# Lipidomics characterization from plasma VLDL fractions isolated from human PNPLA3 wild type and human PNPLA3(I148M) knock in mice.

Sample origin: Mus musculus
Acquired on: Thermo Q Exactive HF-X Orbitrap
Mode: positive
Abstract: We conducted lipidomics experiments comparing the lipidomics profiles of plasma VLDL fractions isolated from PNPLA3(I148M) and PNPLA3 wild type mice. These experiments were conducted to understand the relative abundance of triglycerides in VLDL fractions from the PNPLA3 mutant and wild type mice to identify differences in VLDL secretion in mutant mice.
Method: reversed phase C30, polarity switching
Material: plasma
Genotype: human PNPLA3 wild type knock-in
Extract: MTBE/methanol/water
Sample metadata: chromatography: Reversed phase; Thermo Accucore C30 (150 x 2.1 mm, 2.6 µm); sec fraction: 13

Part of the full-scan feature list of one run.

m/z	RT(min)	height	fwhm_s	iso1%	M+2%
226.0122	0.05	3.3e6	4	6	33
217.1296	0.05	2.7e6	4	-	-
573.9009	0.05	2.6e6	5	-	-
203.1139	0.05	2.2e6	4	-	-
701.6198	0.05	1.6e6	4	45	-
225.1347	0.05	1.4e6	4	11	9
242.0348	0.05	1.1e6	6	-	-
379.0137	0.05	1.0e6	4	-	-
223.9885	0.05	1.0e6	4	-	-
352.3209	0.05	9.3e5	4	-	-
443.3348	0.05	9.0e5	4	-	-
371.2769	0.05	8.8e5	4	-	-
487.3609	0.05	8.3e5	4	-	-
213.1347	0.05	7.8e5	4	-	-
243.0194	0.05	7.6e5	4	-	-
336.3261	0.05	7.5e5	4	-	-
685.6248	0.05	7.4e5	7	-	-
225.0958	0.05	6.7e5	4	-	-
681.6515	0.05	6.5e5	4	-	-
454.3744	0.05	5.6e5	4	-	-
399.3085	0.05	5.5e5	5	-	-
305.1573	0.05	5.4e5	4	-	-
344.2280	0.05	5.1e5	4	-	-
282.2791	0.05	5.0e5	4	30	-
531.3872	0.05	5.0e5	5	-	-
261.0658	0.05	4.8e5	7	-	-
283.1755	0.05	4.8e5	4	-	-
298.2741	0.05	4.8e5	4	-	-
353.9360	0.93	7.5e5	39	-	-
261.1308	1.01	2.1e6	6	10	-
226.9515	1.01	9.9e5	6	-	-
327.2504	1.01	9.9e5	14	18	-
305.1569	1.01	6.6e5	6	14	-
202.1802	1.01	6.0e5	4	-	-
371.2768	1.01	5.0e5	7	16	-
217.1047	1.02	9.8e6	7	9	1
212.1493	1.02	5.1e5	16	-	-
227.1754	1.08	8.2e5	13	-	-
239.1115	1.08	7.8e5	13	-	-
213.1096	1.08	4.9e5	13	-	-
